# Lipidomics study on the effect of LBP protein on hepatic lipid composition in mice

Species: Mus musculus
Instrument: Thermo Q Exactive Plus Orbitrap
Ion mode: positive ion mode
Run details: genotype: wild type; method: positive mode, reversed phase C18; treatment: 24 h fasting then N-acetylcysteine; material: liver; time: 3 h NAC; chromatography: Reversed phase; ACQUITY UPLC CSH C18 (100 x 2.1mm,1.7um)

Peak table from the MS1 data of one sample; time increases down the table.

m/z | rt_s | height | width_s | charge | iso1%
401.320 | 1078 | 1.2e6 | 10 | 1 | 40
1385.251 | 1078 | 1.1e6 | 5 | 1 | 70
1024.961 | 1078 | 9.7e5 | 10 | 1 | 45
347.272 | 1078 | 9.4e5 | 21 | - | -
1022.897 | 1078 | 8.6e5 | 8 | - | -
399.304 | 1078 | 7.2e5 | 21 | - | -
387.304 | 1078 | 6.5e5 | 25 | - | -
990.941 | 1079 | 5.3e6 | 5 | 1 | 80
418.359 | 1079 | 4.7e6 | 5 | 1 | 35
1093.043 | 1079 | 3.2e6 | 5 | - | -
1119.060 | 1079 | 2.7e6 | 5 | 1 | 75
1063.939 | 1079 | 2.5e6 | 7 | - | -
657.560 | 1079 | 1.3e6 | 15 | - | -
999.949 | 1079 | 8.6e5 | 17 | - | -
1191.097 | 1080 | 1.7e6 | 7 | 1 | 71
1261.170 | 1081 | 7.4e6 | 5 | 1 | 91
890.888 | 1081 | 2.7e6 | 6 | 1 | 68
807.699 | 1081 | 7.9e5 | 6 | - | -
863.788 | 1081 | 6.3e5 | 48 | - | -
1053.940 | 1083 | 5.1e6 | 5 | - | -
286.260 | 1083 | 3.1e6 | 5 | - | -
1000.963 | 1083 | 2.5e6 | 7 | 1 | 69
1278.169 | 1083 | 2.1e6 | 5 | - | -
981.865 | 1083 | 6.6e5 | 5 | 1 | 93
974.946 | 1084 | 8.8e6 | 5 | 1 | 69
1120.997 | 1084 | 5.6e6 | 6 | 1 | 99
1116.968 | 1084 | 1.5e6 | 5 | 1 | 101
647.634 | 1084 | 1.1e6 | 5 | - | -
864.874 | 1084 | 9.8e5 | 5 | - | -
203.179 | 1084 | 9.0e5 | 19 | - | -
1148.017 | 1084 | 7.7e5 | 4 | - | -
1104.971 | 1084 | 6.8e5 | 4 | - | -
1175.045 | 1085 | 1.1e7 | 5 | 1 | 98
948.931 | 1085 | 1.1e7 | 5 | 1 | 61
1038.921 | 1085 | 1.1e7 | 5 | 1 | 74
1135.014 | 1085 | 5.9e6 | 6 | 1 | 84
1246.158 | 1085 | 5.0e6 | 4 | 1 | 94
1161.029 | 1085 | 4.1e6 | 5 | 1 | 88
316.042 | 1085 | 2.8e6 | 4 | - | -
315.792 | 1085 | 2.7e6 | 4 | - | -
1099.937 | 1085 | 1.5e6 | 8 | 1 | 88
228.105 | 1085 | 1.1e6 | 6 | - | -
273.993 | 1085 | 7.5e5 | 7 | - | -
922.914 | 1086 | 5.3e6 | 6 | 1 | 64
1075.939 | 1086 | 2.8e6 | 5 | 1 | 77
301.222 | 1086 | 1.9e6 | 16 | - | -
819.698 | 1086 | 1.4e6 | 20 | 1 | 72
650.650 | 1086 | 8.2e5 | 7 | - | -
1203.074 | 1086 | 8.1e5 | 16 | - | -
525.464 | 1086 | 6.8e5 | 8 | - | -
617.529 | 1087 | 2.5e6 | 5 | 1 | 42
361.288 | 1087 | 2.3e6 | 5 | 1 | 31
321.257 | 1087 | 2.1e6 | 5 | - | -
359.273 | 1087 | 2.1e6 | 6 | - | -
669.560 | 1087 | 1.9e6 | 6 | 1 | 56
325.288 | 1087 | 1.2e6 | 6 | - | -
823.720 | 1087 | 1.2e6 | 17 | - | -
427.356 | 1087 | 6.8e5 | 10 | - | -
302.305 | 1087 | 6.7e5 | 61 | - | -
643.544 | 1087 | 6.4e5 | 14 | - | -
1028.995 | 1090 | 1.5e6 | 5 | 1 | 66
1081.969 | 1092 | 9.0e6 | 5 | 1 | 38
1330.234 | 1092 | 7.3e6 | 4 | - | -
821.715 | 1092 | 7.1e6 | 11 | 1 | 65
1002.978 | 1092 | 3.1e6 | 5 | 1 | 67
918.919 | 1092 | 7.2e5 | 5 | - | -
1177.061 | 1094 | 1.3e7 | 6 | 1 | 95
1163.043 | 1094 | 5.1e6 | 6 | 1 | 87
1118.982 | 1094 | 3.3e6 | 5 | 1 | 92
266.734 | 1095 | 8.1e6 | 5 | 2 | 30
266.984 | 1095 | 6.5e6 | 5 | - | -
266.743 | 1095 | 4.3e6 | 5 | 2 | 28
287.757 | 1095 | 3.3e6 | 5 | 2 | 34
266.994 | 1095 | 3.3e6 | 5 | - | -
405.351 | 1095 | 3.1e6 | 5 | 1 | 34
288.008 | 1095 | 2.7e6 | 5 | - | -
976.965 | 1095 | 2.3e6 | 5 | - | -
603.512 | 1095 | 2.3e6 | 5 | 1 | 41
288.018 | 1095 | 1.2e6 | 10 | - | -
284.505 | 1095 | 1.0e6 | 6 | - | -
284.254 | 1095 | 9.6e5 | 5 | - | -
267.487 | 1095 | 6.7e5 | 9 | - | -
1314.222 | 1096 | 3.8e6 | 3 | 1 | 76
301.228 | 1096 | 2.9e6 | 7 | - | -
333.058 | 1096 | 2.3e6 | 3 | - | -
332.807 | 1096 | 2.1e6 | 3 | 2 | 43
950.947 | 1096 | 8.5e5 | 5 | - | -
1077.956 | 1097 | 1.2e7 | 5 | 1 | 73
1106.984 | 1098 | 1.1e6 | 13 | - | -
1057.025 | 1098 | 7.2e5 | 5 | 1 | 55
1557.401 | 1100 | 8.1e5 | 5 | - | -
1031.006 | 1101 | 1.1e6 | 8 | - | -
865.804 | 1101 | 9.5e5 | 130 | - | -
863.789 | 1101 | 6.9e5 | 123 | - | -
369.351 | 1101 | 6.7e5 | 25 | - | -
1397.294 | 1102 | 2.2e6 | 4 | - | -
1120.998 | 1104 | 6.4e6 | 5 | 1 | 92
1205.092 | 1104 | 1.8e6 | 5 | 1 | 99
1004.993 | 1104 | 1.4e6 | 5 | - | -
1191.077 | 1104 | 8.6e5 | 13 | 1 | 77
1542.414 | 1104 | 7.4e5 | 5 | - | -
1127.067 | 1105 | 2.4e6 | 5 | 1 | 82
273.741 | 1105 | 1.8e6 | 5 | - | -
273.992 | 1105 | 1.5e6 | 5 | - | -
1382.283 | 1105 | 1.4e6 | 4 | 1 | 113
294.765 | 1105 | 7.9e5 | 4 | - | -
274.001 | 1105 | 6.6e5 | 13 | - | -
810.599 | 1106 | 4.6e6 | 10 | 1 | 53
786.599 | 1106 | 4.4e6 | 5 | 1 | 47
758.569 | 1106 | 3.4e6 | 12 | 1 | 41
768.552 | 1106 | 3.0e6 | 12 | 1 | 48
782.568 | 1106 | 2.4e6 | 13 | - | -
834.600 | 1106 | 2.2e6 | 10 | 1 | 31
760.582 | 1106 | 2.0e6 | 12 | 1 | 45
813.683 | 1106 | 1.6e6 | 5 | 1 | 68
792.552 | 1106 | 1.4e6 | 17 | 1 | 65
815.698 | 1106 | 1.1e6 | 8 | 1 | 59
1193.093 | 1107 | 1.1e6 | 16 | 1 | 89
1626.470 | 1107 | 9.9e5 | 5 | - | -
1345.173 | 1107 | 9.0e5 | 10 | 1 | 81
1534.406 | 1107 | 7.5e5 | 5 | - | -
1560.420 | 1107 | 6.4e5 | 10 | - | -
822.753 | 1110 | 9.5e5 | 123 | - | -
890.816 | 1111 | 1.2e6 | 138 | - | -
862.785 | 1111 | 1.2e6 | 125 | - | -
1207.111 | 1113 | 2.6e6 | 5 | 1 | 88
1125.022 | 1113 | 2.1e6 | 5 | - | -
1155.099 | 1113 | 1.7e6 | 5 | 1 | 91
1347.188 | 1113 | 1.4e6 | 12 | 1 | 115
1182.118 | 1113 | 1.1e6 | 4 | - | -
1129.083 | 1113 | 9.9e5 | 5 | 1 | 88
1321.173 | 1114 | 4.3e6 | 9 | 1 | 87
1405.268 | 1114 | 8.1e5 | 13 | 1 | 90
301.223 | 1114 | 7.6e5 | 11 | - | -
1345.226 | 1115 | 1.6e6 | 5 | 1 | 84
1541.406 | 1119 | 7.1e5 | 7 | - | -
1543.417 | 1119 | 6.4e5 | 7 | - | -
1183.129 | 1121 | 9.3e5 | 7 | 1 | 99
1535.434 | 1122 | 2.4e6 | 4 | 1 | 131
1235.157 | 1122 | 1.2e6 | 8 | 1 | 79
1209.145 | 1122 | 9.9e5 | 6 | 1 | 86
1350.206 | 1122 | 9.5e5 | 15 | 1 | 68
764.573 | 1124 | 2.4e6 | 196 | - | -
893.834 | 1124 | 9.4e5 | 132 | - | -
578.521 | 1124 | 8.4e5 | 127 | - | -
603.535 | 1124 | 7.2e5 | 126 | - | -
1413.290 | 1125 | 1.4e6 | 5 | 1 | 107
1323.242 | 1126 | 9.4e5 | 8 | - | -
1389.289 | 1128 | 5.0e6 | 5 | 1 | 110
1505.351 | 1129 | 3.7e6 | 5 | 1 | 120
1237.174 | 1129 | 1.2e6 | 7 | 1 | 88
1211.161 | 1129 | 8.8e5 | 5 | 1 | 102
1263.191 | 1130 | 9.6e5 | 7 | 1 | 103
217.107 | 1130 | 9.2e5 | 166 | - | -
282.278 | 1132 | 1.8e6 | 222 | - | -
1455.336 | 1132 | 9.7e5 | 7 | 1 | 107
1481.352 | 1133 | 6.9e6 | 5 | 1 | 111
891.819 | 1133 | 7.7e5 | 168 | - | -
878.916 | 1134 | 7.9e5 | 51 | - | -
1391.304 | 1136 | 3.2e6 | 5 | 1 | 114
1547.397 | 1136 | 2.2e6 | 4 | 1 | 109
1573.414 | 1137 | 1.0e7 | 5 | 1 | 129
1365.288 | 1137 | 4.0e6 | 5 | 1 | 125
1265.206 | 1137 | 1.4e6 | 7 | 1 | 81
1239.191 | 1137 | 8.4e5 | 7 | 1 | 85
1485.370 | 1137 | 7.9e5 | 9 | 1 | 72
1291.224 | 1138 | 9.2e5 | 5 | 1 | 83
1523.398 | 1140 | 3.7e6 | 7 | 1 | 117
806.568 | 1140 | 2.6e6 | 36 | - | -
922.874 | 1140 | 9.5e5 | 122 | - | -
750.558 | 1140 | 7.9e5 | 153 | - | -
815.699 | 1140 | 7.2e5 | 10 | - | -
813.684 | 1140 | 7.0e5 | 7 | - | -
1431.336 | 1142 | 1.4e6 | 9 | 1 | 131
1615.460 | 1145 | 1.3e6 | 5 | 1 | 137
1393.318 | 1145 | 1.0e6 | 5 | 1 | 87
1293.237 | 1145 | 9.5e5 | 10 | 1 | 85
1267.218 | 1145 | 7.3e5 | 15 | 1 | 80
1641.476 | 1146 | 6.8e6 | 5 | 1 | 127
1553.433 | 1146 | 1.9e6 | 11 | 1 | 59
381.599 | 1146 | 9.8e5 | 4 | - | -
381.348 | 1146 | 8.6e5 | 4 | 2 | 70
1499.398 | 1148 | 3.3e6 | 11 | 1 | 108
1578.448 | 1148 | 1.5e6 | 5 | 1 | 74
1473.382 | 1148 | 1.2e6 | 5 | 1 | 111
949.897 | 1149 | 4.4e6 | 130 | - | -
1591.466 | 1149 | 2.3e6 | 5 | 1 | 119
1645.496 | 1150 | 9.3e5 | 9 | - | -
1461.382 | 1154 | 4.6e6 | 5 | 1 | 108
936.888 | 1154 | 1.7e6 | 130 | - | -
1555.452 | 1154 | 9.4e5 | 7 | 1 | 91
1321.269 | 1154 | 6.5e5 | 9 | 1 | 75
1567.461 | 1156 | 2.1e6 | 7 | 1 | 131
1709.538 | 1156 | 1.3e6 | 5 | 1 | 136
990.941 | 1156 | 1.1e6 | 125 | 1 | 73
965.922 | 1156 | 9.9e5 | 122 | - | -
453.228 | 1156 | 8.9e5 | 104 | 1 | 28
279.158 | 1156 | 6.7e5 | 175 | - | -
1646.510 | 1157 | 9.9e5 | 5 | 1 | 61
439.212 | 1157 | 6.2e5 | 99 | - | -
